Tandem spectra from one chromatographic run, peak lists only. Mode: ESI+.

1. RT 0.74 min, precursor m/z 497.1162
Ion m/z|int
84.046|0.03
130.050|0.06
136.062|1.00
137.064|0.06
142.087|0.05
159.061|0.05
177.033|0.14
184.098|0.04
231.044|0.04
261.130|0.08
293.099|0.08
335.083|0.05
348.071|0.14
428.039|0.07
437.154|0.12

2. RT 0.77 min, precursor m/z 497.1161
Ion m/z|int
130.050|0.06
136.062|1.00
137.066|0.07
142.087|0.03
159.059|0.04
177.033|0.11
231.044|0.05
259.112|0.04
261.127|0.08
292.090|0.04
293.100|0.07
334.124|0.04
335.087|0.03
348.071|0.14
428.037|0.07
437.150|0.13
438.159|0.04

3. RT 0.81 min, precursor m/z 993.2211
Ion m/z|int
159.060|0.05
177.033|0.10
250.092|0.12
293.099|0.05
306.076|0.09
335.082|0.05
341.096|0.03
348.069|0.10
419.106|0.07
437.153|0.24
438.157|0.05
439.144|0.06
464.127|0.30
465.131|0.08
517.117|0.05
518.122|0.04
548.184|0.10
566.196|1.00
567.201|0.25
568.193|0.11
569.202|0.03
601.145|0.06
646.162|0.23
647.170|0.08
648.151|0.04
744.143|0.03
864.191|0.08
993.221|0.31

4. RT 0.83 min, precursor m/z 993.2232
Ion m/z|int
136.068|0.04
159.061|0.05
177.033|0.11
250.094|0.08
306.073|0.14
335.082|0.05
341.092|0.06
348.071|0.18
419.103|0.08
437.151|0.17
438.159|0.06
439.155|0.04
464.126|0.31
465.131|0.11
517.123|0.07
548.186|0.07
566.196|1.00
567.197|0.28
568.195|0.14
571.130|0.04
601.141|0.04
646.163|0.30
648.163|0.04
858.171|0.04
864.186|0.05
993.224|0.30

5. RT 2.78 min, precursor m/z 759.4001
Ion m/z|int
185.094|0.04
268.128|0.06
286.133|0.06
345.230|0.11
397.171|0.09
759.399|1.00

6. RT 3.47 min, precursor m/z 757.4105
Ion m/z|int
185.089|0.13
185.167|0.04
186.095|0.05
213.156|0.03
215.138|0.04
243.132|0.06
244.093|0.08
256.168|0.28
257.172|0.07
262.104|0.07
284.161|1.00
285.163|0.18
342.201|0.07
375.188|0.07
383.229|0.72
384.234|0.18
474.260|0.08
496.313|0.21
497.314|0.07
625.356|0.09

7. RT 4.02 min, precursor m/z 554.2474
Ion m/z|int
133.087|0.03
518.222|0.06
536.233|0.19
537.237|0.05
538.246|0.02
552.278|0.02
554.246|1.00

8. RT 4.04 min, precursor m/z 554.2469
Ion m/z|int
500.217|0.01
501.221|0.01
518.224|0.05
519.227|0.02
520.235|0.01
536.236|0.24
536.743|0.01
537.239|0.08
538.237|0.03
539.239|0.01
545.239|0.02
554.246|1.00

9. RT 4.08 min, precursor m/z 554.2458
Ion m/z|int
500.222|0.03
518.221|0.05
536.183|0.02
536.236|0.36
537.244|0.09
538.237|0.03
552.232|0.02
554.246|1.00

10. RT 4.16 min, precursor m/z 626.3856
Ion m/z|int
477.985|0.03
479.000|0.03
541.009|0.11
559.016|0.03
622.028|0.05
623.032|1.00
624.033|0.29

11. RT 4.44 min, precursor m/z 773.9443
Ion m/z|int
227.141|0.03
319.243|0.05
337.254|0.18
338.258|0.04
462.267|1.00
463.273|0.28
464.266|0.08
465.270|0.03
480.279|0.25
481.284|0.06
498.290|0.15
499.297|0.05
554.239|0.03

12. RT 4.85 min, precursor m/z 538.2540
Ion m/z|int
502.236|0.09
503.235|0.02
520.240|0.15
521.248|0.08
538.252|1.00

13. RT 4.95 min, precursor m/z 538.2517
Ion m/z|int
502.231|0.12
503.234|0.03
520.242|0.19
521.256|0.05
538.251|1.00

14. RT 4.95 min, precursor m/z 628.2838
Ion m/z|int
465.246|0.03
520.242|0.05
538.254|1.00
539.257|0.22
540.242|0.08
556.261|0.19
557.261|0.06
558.263|0.04
625.037|0.07

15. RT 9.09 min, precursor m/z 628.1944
Ion m/z|int
73.048|0.04
149.047|0.08
167.056|0.10
207.029|0.05
223.064|0.64
224.065|0.10
225.043|0.20
266.999|0.07
268.977|0.05
281.051|0.13
285.009|0.44
286.009|0.09
287.009|0.06
297.083|0.06
299.063|0.43
300.062|0.20
301.064|0.07
303.027|0.06
341.017|0.04
355.070|1.00
356.070|0.30
357.068|0.20
358.074|0.06
359.030|0.20
360.028|0.09
361.026|0.04
371.101|0.17
372.102|0.08
373.084|0.09
429.088|0.08
625.043|0.05

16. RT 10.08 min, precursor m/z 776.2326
Ion m/z|int
73.050|0.05
149.046|0.07
167.056|0.07
223.064|0.34
224.068|0.05
225.042|0.13
266.996|0.06
281.051|0.16
282.056|0.03
285.010|0.25
286.014|0.06
287.008|0.05
297.082|0.14
298.085|0.03
299.063|0.47
300.061|0.07
301.064|0.05
303.021|0.04
341.018|0.11
355.070|1.00
356.071|0.33
357.068|0.23
358.078|0.03
359.027|0.35
360.029|0.13
361.025|0.07
371.100|0.39
372.105|0.11
373.081|0.11
374.099|0.03
415.041|0.04
429.089|0.21
430.083|0.07
431.085|0.04
445.119|0.06
446.118|0.07

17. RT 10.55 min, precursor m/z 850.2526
Ion m/z|int
167.057|0.05
223.064|0.28
224.063|0.05
239.098|0.04
267.003|0.05
281.052|0.12
285.009|0.10
286.010|0.04
297.085|0.08
299.062|0.22
341.015|0.08
355.070|1.00
356.073|0.29
357.069|0.18
358.064|0.05
359.026|0.31
360.030|0.09
361.025|0.08
371.102|0.45
372.102|0.10
373.094|0.08
415.039|0.06
429.091|0.26
430.090|0.12
431.088|0.09
445.125|0.11

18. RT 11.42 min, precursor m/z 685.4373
Ion m/z|int
685.436|1.00

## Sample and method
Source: Mus musculus
Acquired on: impact
Run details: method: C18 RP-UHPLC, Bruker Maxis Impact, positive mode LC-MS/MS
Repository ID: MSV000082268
